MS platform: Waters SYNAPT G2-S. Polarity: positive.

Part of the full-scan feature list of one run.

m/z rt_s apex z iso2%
217.046 723 9.5e2 - -
235.056 723 7.4e2 - -
279.063 723 6.8e2 - -
227.110 723 6.3e2 - -
217.062 723 6.1e2 - -
495.100 724 1.8e3 1 -
261.053 724 9.6e2 - -
155.045 724 7.5e2 - -
173.056 724 5.7e2 - -
433.099 724 5.3e2 - -
811.269 725 8.0e2 1 -
283.129 725 7.1e2 - -
415.089 725 4.6e2 - -
256.117 725 4.6e2 - -
687.204 729 5.0e2 - -
433.977 733 6.2e2 - -
654.800 736 5.2e2 - -
279.093 740 5.7e2 - -
487.212 744 1.7e3 1 -
115.319 744 1.1e3 - -
686.196 744 1.1e3 - -
182.090 744 9.1e2 - -
115.673 744 7.4e2 - -
182.843 744 6.8e2 - -
115.449 744 6.5e2 - -
182.238 744 6.2e2 - -
182.884 744 5.9e2 - -
115.491 744 5.2e2 - -
182.286 744 4.8e2 - -
115.974 744 4.7e2 - -
182.163 745 1.2e3 - -
115.771 745 9.8e2 - -
115.314 745 9.7e2 - -
115.861 745 9.2e2 - -
182.275 745 7.8e2 - -
182.214 745 7.2e2 - -
181.992 745 7.0e2 - -
182.185 745 6.8e2 - -
115.196 745 6.7e2 - -
115.398 745 5.9e2 - -
